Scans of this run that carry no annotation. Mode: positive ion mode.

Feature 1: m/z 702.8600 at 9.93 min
[90.977,46.2]
[158.964,51.5]
[226.951,100.0]
[227.956,6.5]
[310.210,3.0]
[362.928,21.1]
[430.914,6.2]
[695.418,3.6]

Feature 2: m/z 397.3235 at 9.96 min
[80.870,1.3]
[145.042,2.5]
[159.072,1.8]
[178.111,2.1]
[306.010,2.0]
[321.328,2.3]
[357.147,14.6]
[379.314,100.0]
[380.317,47.0]
[397.324,28.8]

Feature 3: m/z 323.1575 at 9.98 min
[87.044,49.2]
[203.766,6.8]
[323.157,100.0]

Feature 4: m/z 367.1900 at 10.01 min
[90.977,5.8]
[96.106,4.5]
[109.901,4.3]
[162.998,7.3]
[167.917,4.9]
[244.157,4.7]
[248.180,4.7]
[315.187,4.6]
[367.188,100.0]

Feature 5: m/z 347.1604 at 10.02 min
[80.948,6.1]
[90.977,16.7]
[135.181,3.3]
[200.043,4.0]
[347.161,100.0]

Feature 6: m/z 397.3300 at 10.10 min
[89.060,8.5]
[133.085,3.3]
[134.089,1.7]
[226.838,2.3]
[240.154,2.4]
[357.146,39.6]
[379.314,100.0]
[380.316,42.3]
[397.326,21.7]

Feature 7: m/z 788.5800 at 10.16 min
[87.044,9.6]
[97.065,18.3]
[115.075,91.5]
[117.091,100.0]
[175.133,28.8]
[234.760,5.1]
[447.345,6.4]
[455.659,5.0]
[563.466,18.1]
[608.130,4.9]

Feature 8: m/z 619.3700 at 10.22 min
[176.975,1.8]
[385.280,1.8]
[392.375,1.6]
[515.322,7.1]
[573.359,14.6]
[574.364,5.8]
[600.090,1.8]
[619.366,100.0]

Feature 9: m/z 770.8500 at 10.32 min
[90.977,38.9]
[158.964,51.9]
[226.952,100.0]
[227.955,4.4]
[281.116,2.2]
[294.939,4.1]
[318.228,2.0]
[362.928,22.4]
[430.913,12.2]
[450.279,2.2]

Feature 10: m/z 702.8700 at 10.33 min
[89.059,1.3]
[90.977,40.5]
[158.964,51.4]
[226.952,100.0]
[227.954,3.0]
[238.138,1.5]
[294.939,2.8]
[362.928,13.6]
[430.913,6.9]
[647.921,1.5]

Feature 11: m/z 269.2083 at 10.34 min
[90.977,2.1]
[109.101,1.2]
[149.134,1.4]
[178.208,1.4]
[183.860,1.4]
[184.889,7.5]
[228.233,1.7]
[269.208,100.0]

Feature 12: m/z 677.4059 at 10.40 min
[116.053,11.2]
[172.115,17.7]
[173.119,2.2]
[200.952,11.3]
[204.088,10.0]
[320.862,2.0]
[573.361,3.1]
[631.403,14.0]
[632.406,6.0]
[677.408,100.0]

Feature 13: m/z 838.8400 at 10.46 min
[90.977,30.8]
[158.964,47.1]
[226.952,100.0]
[227.954,2.5]
[242.083,1.9]
[271.237,1.8]
[294.937,7.0]
[362.926,29.1]
[430.912,18.1]
[465.416,2.0]

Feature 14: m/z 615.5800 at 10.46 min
[87.044,27.2]
[90.977,11.1]
[381.453,3.1]
[511.975,3.3]
[615.580,100.0]

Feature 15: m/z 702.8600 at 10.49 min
[89.060,2.2]
[90.977,37.3]
[158.964,48.5]
[159.966,1.6]
[226.951,100.0]
[227.955,3.7]
[294.938,4.2]
[362.926,21.7]
[430.914,4.5]
[673.286,1.3]

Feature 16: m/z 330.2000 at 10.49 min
[83.061,8.9]
[113.060,9.1]
[124.087,66.7]
[148.087,13.8]
[165.113,60.3]
[166.097,22.8]
[171.014,36.0]
[207.124,100.0]
[208.127,16.5]
[239.113,10.9]

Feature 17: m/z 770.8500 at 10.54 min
[90.977,32.7]
[158.964,44.0]
[223.783,1.2]
[226.952,100.0]
[227.955,2.1]
[292.960,1.1]
[294.938,4.8]
[362.926,20.6]
[395.355,1.2]
[430.914,7.3]

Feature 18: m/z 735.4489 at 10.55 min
[90.977,4.9]
[108.011,1.2]
[158.964,5.1]
[167.942,1.3]
[226.951,8.7]
[653.875,1.2]
[664.567,1.2]
[689.439,12.7]
[690.449,6.5]
[735.450,100.0]

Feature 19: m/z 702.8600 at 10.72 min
[87.044,3.1]
[89.060,2.9]
[90.977,38.7]
[130.159,52.8]
[158.964,53.8]
[226.951,100.0]
[227.954,4.5]
[294.937,4.7]
[362.926,18.6]
[430.914,4.7]

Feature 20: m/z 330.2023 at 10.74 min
[83.060,7.5]
[124.087,57.0]
[148.087,14.8]
[165.114,57.4]
[166.098,24.2]
[166.116,7.0]
[171.014,17.5]
[207.124,100.0]
[208.128,16.7]
[239.113,5.8]

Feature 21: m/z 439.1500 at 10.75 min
[87.044,38.5]
[89.060,1.7]
[90.977,8.3]
[133.086,2.0]
[203.128,1.7]
[357.146,14.4]
[358.152,3.9]
[371.163,100.0]
[372.166,29.2]
[399.212,1.6]

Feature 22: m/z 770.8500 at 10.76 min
[90.977,32.3]
[158.964,46.0]
[226.952,100.0]
[227.955,4.0]
[294.938,5.2]
[362.926,26.7]
[430.913,9.4]

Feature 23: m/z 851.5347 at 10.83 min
[90.977,3.7]
[158.964,2.8]
[226.953,3.4]
[300.821,2.2]
[746.694,2.5]
[747.485,3.8]
[765.489,2.3]
[805.528,16.4]
[806.529,8.4]
[851.533,100.0]

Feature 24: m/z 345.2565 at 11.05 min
[82.945,2.4]
[90.977,5.2]
[95.085,3.3]
[100.075,5.3]
[107.967,8.2]
[135.868,2.3]
[156.138,100.0]
[157.142,11.3]
[304.978,3.8]
[305.246,2.5]

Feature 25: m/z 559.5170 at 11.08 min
[90.977,1.2]
[113.059,0.9]
[185.080,1.1]
[357.145,1.2]
[397.293,1.9]
[559.517,100.0]

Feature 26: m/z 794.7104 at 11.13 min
[82.945,0.9]
[86.108,0.7]
[94.049,0.8]
[181.798,0.8]
[253.934,0.9]
[371.165,1.0]
[420.670,0.9]
[513.438,42.5]
[514.443,13.9]
[794.711,100.0]

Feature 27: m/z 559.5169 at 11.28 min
[81.069,0.7]
[90.977,1.2]
[121.131,0.7]
[129.987,0.6]
[148.870,0.8]
[162.997,0.9]
[216.076,0.6]
[429.794,0.7]
[513.387,0.8]
[559.517,100.0]

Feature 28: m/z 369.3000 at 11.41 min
[80.948,29.2]
[90.977,52.7]
[107.967,58.4]
[147.117,3.1]
[158.964,14.0]
[175.954,5.0]
[216.923,5.4]
[324.326,25.1]
[325.330,4.9]
[369.299,100.0]

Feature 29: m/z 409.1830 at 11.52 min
[89.042,3.7]
[116.053,76.7]
[117.057,4.3]
[128.143,2.5]
[130.069,1.3]
[172.116,100.0]
[173.119,12.9]
[204.088,20.3]
[205.090,2.8]

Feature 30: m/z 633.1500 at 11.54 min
[81.025,4.0]
[90.977,67.4]
[91.928,4.7]
[107.967,17.6]
[158.964,66.0]
[191.802,3.6]
[226.951,100.0]
[243.942,3.9]
[362.927,8.4]
[633.150,77.9]

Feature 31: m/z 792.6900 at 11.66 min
[80.948,4.6]
[130.159,5.3]
[158.964,6.0]
[216.922,6.6]
[226.952,9.4]
[511.422,27.8]
[512.426,8.2]
[513.439,23.3]
[514.442,10.1]
[792.695,100.0]

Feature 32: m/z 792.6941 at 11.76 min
[90.976,2.4]
[130.159,1.9]
[158.964,1.9]
[216.923,3.0]
[226.951,3.1]
[511.423,23.3]
[512.427,8.0]
[513.439,24.7]
[514.442,8.5]
[792.696,100.0]

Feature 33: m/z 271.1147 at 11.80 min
[124.087,9.4]
[135.003,60.4]
[148.087,4.7]
[162.998,16.5]
[184.888,4.8]
[230.091,3.8]
[230.140,55.7]
[231.124,29.9]
[254.248,15.1]
[271.115,100.0]

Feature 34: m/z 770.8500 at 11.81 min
[90.977,32.1]
[158.964,47.1]
[210.185,36.3]
[211.189,4.7]
[226.952,100.0]
[227.212,11.2]
[227.955,3.5]
[294.939,3.6]
[362.926,20.7]
[430.912,11.5]

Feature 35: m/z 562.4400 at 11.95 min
[90.977,12.4]
[158.964,5.6]
[209.118,9.6]
[226.952,2.1]
[237.113,8.3]
[280.264,5.2]
[308.295,6.0]
[320.220,6.0]
[334.235,2.3]
[562.445,100.0]

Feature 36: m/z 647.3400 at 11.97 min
[90.976,2.7]
[91.928,2.9]
[97.950,1.5]
[117.091,1.5]
[150.064,2.0]
[266.217,1.9]
[442.280,1.7]
[527.390,11.3]
[528.395,3.5]
[647.340,100.0]

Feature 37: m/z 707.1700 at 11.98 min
[91.927,3.2]
[162.998,5.0]
[298.973,4.0]
[302.244,4.6]
[439.203,4.5]
[495.264,10.6]
[551.331,3.5]
[607.387,3.3]
[620.959,2.9]
[707.168,100.0]

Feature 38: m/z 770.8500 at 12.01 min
[90.977,32.5]
[158.964,46.0]
[226.952,100.0]
[227.956,4.0]
[294.939,4.4]
[362.926,20.9]
[363.932,1.2]
[430.915,10.7]

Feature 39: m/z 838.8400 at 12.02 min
[87.044,6.7]
[90.977,29.9]
[158.964,43.3]
[226.952,100.0]
[227.955,3.9]
[294.938,4.1]
[362.927,24.4]
[363.930,1.3]
[430.914,17.4]
[431.915,1.2]

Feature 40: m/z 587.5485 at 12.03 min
[80.948,2.5]
[81.031,2.5]
[87.044,8.3]
[90.977,2.4]
[158.965,2.1]
[162.997,1.0]
[216.923,2.7]
[226.952,2.3]
[385.179,2.2]
[587.549,100.0]

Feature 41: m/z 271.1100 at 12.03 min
[90.977,7.0]
[100.076,7.5]
[124.087,8.4]
[135.003,91.0]
[148.087,8.3]
[162.998,38.0]
[184.889,8.6]
[230.141,100.0]
[231.125,36.4]
[254.247,25.6]

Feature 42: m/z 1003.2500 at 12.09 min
[90.977,30.0]
[91.057,29.5]
[158.964,13.7]
[226.952,25.0]
[299.062,10.6]
[301.061,12.4]
[355.070,11.2]
[356.069,9.5]
[357.069,11.7]
[1003.242,100.0]

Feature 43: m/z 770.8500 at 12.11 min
[90.977,37.6]
[158.964,49.5]
[159.967,1.0]
[210.186,2.9]
[226.952,100.0]
[227.955,4.0]
[294.940,4.7]
[362.927,22.6]
[363.930,1.9]
[430.914,11.1]

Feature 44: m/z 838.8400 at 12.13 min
[87.044,7.7]
[90.977,28.7]
[158.964,44.5]
[159.968,1.2]
[226.952,100.0]
[227.956,3.3]
[294.939,6.2]
[362.927,25.8]
[430.913,17.8]
[498.905,2.6]

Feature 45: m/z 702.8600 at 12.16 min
[87.044,2.0]
[90.977,37.7]
[91.057,1.9]
[158.964,49.5]
[226.952,100.0]
[227.954,2.9]
[294.938,5.2]
[355.070,1.5]
[362.927,20.4]
[430.913,5.7]

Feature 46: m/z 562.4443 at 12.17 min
[90.977,11.3]
[91.928,1.5]
[120.957,1.5]
[158.964,9.4]
[226.951,2.2]
[282.278,1.5]
[334.235,7.3]
[562.444,100.0]

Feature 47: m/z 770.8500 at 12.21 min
[90.977,33.5]
[158.964,47.6]
[226.952,100.0]
[227.955,4.3]
[294.939,3.6]
[362.926,22.0]
[430.914,10.2]

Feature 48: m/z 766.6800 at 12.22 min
[90.977,8.2]
[158.964,7.8]
[226.951,15.1]
[244.256,1.7]
[485.408,48.4]
[486.411,19.8]
[656.232,1.5]
[658.389,1.7]
[752.677,1.8]
[766.679,100.0]

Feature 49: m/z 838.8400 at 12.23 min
[87.044,5.2]
[90.977,30.7]
[158.964,43.9]
[226.952,100.0]
[227.955,3.7]
[294.938,5.2]
[362.927,23.5]
[363.932,1.1]
[430.914,21.6]

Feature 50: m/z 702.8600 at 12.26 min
[87.044,2.1]
[90.977,39.2]
[158.964,49.8]
[226.952,100.0]
[227.955,4.7]
[294.938,4.4]
[362.926,18.3]
[363.931,1.5]
[430.914,5.1]

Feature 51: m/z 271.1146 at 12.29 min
[90.977,4.4]
[124.087,3.3]
[135.003,62.1]
[148.087,3.4]
[149.071,4.5]
[162.998,14.3]
[230.140,46.4]
[231.125,17.7]
[254.248,10.6]
[271.115,100.0]

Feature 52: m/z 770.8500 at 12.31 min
[90.977,36.8]
[158.964,52.9]
[226.952,100.0]
[227.954,3.2]
[294.938,4.0]
[362.927,19.6]
[430.915,9.7]

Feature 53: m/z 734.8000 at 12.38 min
[87.044,2.0]
[90.977,52.5]
[158.964,57.5]
[226.952,100.0]
[227.955,2.1]
[271.784,1.4]
[294.938,5.9]
[350.833,1.4]
[362.927,12.9]
[406.284,1.4]

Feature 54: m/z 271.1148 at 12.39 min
[124.087,3.3]
[135.003,53.8]
[148.087,6.8]
[149.071,3.0]
[162.998,12.9]
[225.111,3.9]
[230.140,40.4]
[231.124,21.2]
[254.248,8.6]
[271.115,100.0]

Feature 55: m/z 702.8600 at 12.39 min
[87.044,1.7]
[90.977,39.2]
[158.964,55.1]
[159.967,1.7]
[226.952,100.0]
[227.955,4.8]
[294.939,5.7]
[362.926,18.4]
[363.929,1.8]
[430.913,5.6]

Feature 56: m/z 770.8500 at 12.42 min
[90.977,34.8]
[158.964,51.8]
[159.967,1.4]
[226.952,100.0]
[227.956,4.3]
[294.938,4.3]
[362.927,24.2]
[363.929,2.1]
[430.913,10.8]

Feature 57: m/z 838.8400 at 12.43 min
[87.044,4.3]
[90.977,27.4]
[158.964,47.9]
[226.952,100.0]
[227.955,4.2]
[294.940,5.0]
[362.926,27.8]
[430.914,24.2]
[431.919,2.4]
[498.898,2.2]

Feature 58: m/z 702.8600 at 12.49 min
[87.044,3.2]
[90.977,45.8]
[158.964,57.8]
[159.968,1.5]
[226.952,100.0]
[227.955,4.9]
[294.938,6.1]
[362.926,20.2]
[363.931,1.7]
[430.914,6.5]

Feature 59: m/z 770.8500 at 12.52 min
[89.060,1.9]
[90.977,32.8]
[158.964,51.1]
[159.968,1.7]
[226.952,100.0]
[227.954,3.3]
[294.939,4.9]
[362.926,24.1]
[430.913,10.8]

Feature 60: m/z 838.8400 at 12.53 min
[87.044,2.7]
[90.977,29.2]
[158.964,42.8]
[226.952,100.0]
[227.955,4.0]
[294.938,5.0]
[362.927,24.0]
[363.929,2.1]
[430.914,14.9]
[498.901,2.2]

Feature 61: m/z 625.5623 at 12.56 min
[80.948,1.4]
[82.945,1.4]
[87.044,5.1]
[90.977,7.6]
[158.964,7.6]
[216.923,2.0]
[218.920,5.9]
[226.951,11.7]
[422.888,1.3]
[625.564,100.0]

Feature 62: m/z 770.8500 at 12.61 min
[90.977,36.1]
[158.964,52.7]
[226.952,100.0]
[227.955,5.0]
[294.938,3.8]
[362.926,18.9]
[430.914,11.3]

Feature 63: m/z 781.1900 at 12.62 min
[87.044,14.3]
[90.977,2.1]
[91.057,1.3]
[119.892,1.1]
[170.028,1.2]
[226.952,1.6]
[269.916,1.2]
[372.969,1.3]
[773.096,1.3]
[781.188,100.0]

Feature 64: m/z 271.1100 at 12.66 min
[90.977,6.4]
[91.926,4.9]
[135.003,100.0]
[148.087,13.5]
[162.998,21.9]
[213.113,5.0]
[225.109,10.9]
[230.140,64.6]
[231.125,31.9]
[254.247,11.7]

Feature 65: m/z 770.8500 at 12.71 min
[90.977,35.7]
[158.964,49.0]
[226.952,100.0]
[227.955,4.6]
[294.938,5.0]
[362.926,24.5]
[363.929,1.8]
[430.913,10.4]

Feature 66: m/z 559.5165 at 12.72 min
[90.977,1.3]
[135.003,1.3]
[158.963,0.7]
[218.920,0.8]
[226.951,1.3]
[450.203,0.7]
[470.863,0.7]
[497.301,0.7]
[519.260,13.1]
[559.517,100.0]

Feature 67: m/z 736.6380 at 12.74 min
[90.977,12.7]
[107.967,4.7]
[158.964,15.1]
[226.952,22.9]
[243.941,4.1]
[455.360,29.6]
[456.363,10.0]
[457.376,25.6]
[458.379,10.0]
[736.633,100.0]

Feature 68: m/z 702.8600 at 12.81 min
[87.044,5.9]
[90.977,35.4]
[158.964,47.2]
[159.967,1.1]
[226.952,100.0]
[227.955,4.4]
[294.939,5.2]
[362.927,20.5]
[363.931,1.7]
[430.913,5.1]

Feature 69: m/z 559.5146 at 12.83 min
[82.945,0.8]
[90.977,2.8]
[135.003,0.9]
[158.965,1.3]
[162.998,0.8]
[170.797,0.8]
[226.952,1.3]
[300.889,0.7]
[519.260,18.0]
[559.517,100.0]

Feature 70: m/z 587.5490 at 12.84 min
[80.948,3.1]
[87.044,1.2]
[90.977,5.3]
[158.964,2.9]
[162.998,2.4]
[216.923,4.0]
[226.952,4.5]
[519.261,21.3]
[520.265,11.4]
[587.549,100.0]

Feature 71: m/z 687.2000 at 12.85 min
[91.057,100.0]
[167.056,39.1]
[227.041,28.4]
[239.095,33.5]
[359.028,33.3]
[360.029,45.1]
[361.026,83.5]
[362.026,48.2]
[431.087,45.7]
[432.088,29.4]

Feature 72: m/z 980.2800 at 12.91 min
[91.057,58.6]
[167.055,52.3]
[225.043,32.8]
[239.095,53.1]
[285.009,16.5]
[299.061,100.0]
[300.063,17.1]
[355.071,34.5]
[359.029,49.4]
[429.088,17.7]

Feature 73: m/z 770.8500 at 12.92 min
[90.977,37.0]
[158.964,47.8]
[159.967,1.5]
[226.952,100.0]
[227.955,3.8]
[294.938,3.6]
[362.926,25.4]
[363.929,2.3]
[430.914,12.7]

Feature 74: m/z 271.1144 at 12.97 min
[124.087,3.2]
[135.003,51.6]
[148.087,2.5]
[149.071,1.9]
[162.998,12.8]
[189.112,2.2]
[230.140,34.6]
[231.123,12.3]
[254.247,8.7]
[271.115,100.0]

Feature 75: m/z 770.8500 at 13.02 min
[90.977,40.2]
[158.964,55.9]
[159.968,1.8]
[226.952,100.0]
[227.956,4.7]
[294.939,4.3]
[362.927,20.2]
[363.931,1.5]
[430.914,11.0]

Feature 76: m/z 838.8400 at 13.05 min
[87.044,7.2]
[90.977,43.5]
[107.967,5.1]
[158.964,55.7]
[226.952,100.0]
[227.954,3.7]
[243.941,2.7]
[362.926,27.1]
[391.064,2.6]
[430.913,24.6]

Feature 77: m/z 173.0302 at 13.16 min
[90.903,5.5]
[99.003,11.9]
[122.019,64.5]
[131.930,5.3]
[132.004,21.8]
[148.977,4.1]
[149.940,11.7]
[150.014,100.0]
[151.018,4.3]
[173.030,4.0]

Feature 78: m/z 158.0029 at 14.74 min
[78.997,9.5]
[90.948,9.0]
[97.008,42.4]
[106.992,43.8]
[125.003,100.0]
[125.961,11.1]
[128.951,43.8]
[135.945,21.3]
[146.961,31.8]
[153.956,17.2]

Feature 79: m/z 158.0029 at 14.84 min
[78.997,9.2]
[90.948,8.9]
[97.008,41.1]
[106.992,44.0]
[125.003,100.0]
[125.961,11.2]
[128.951,42.2]
[135.945,22.0]
[146.961,31.5]
[153.956,16.3]

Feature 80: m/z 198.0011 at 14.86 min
[97.008,10.1]
[106.992,32.6]
[125.003,75.9]
[126.956,6.4]
[156.975,7.2]
[158.003,41.1]
[174.985,100.0]
[175.984,6.5]
[176.013,26.6]
[198.001,33.2]

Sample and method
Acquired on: Q Exactive
Run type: blank
Method: positive mode
Study: Marine DOM Hawaii K-Bay Survey
Keywords: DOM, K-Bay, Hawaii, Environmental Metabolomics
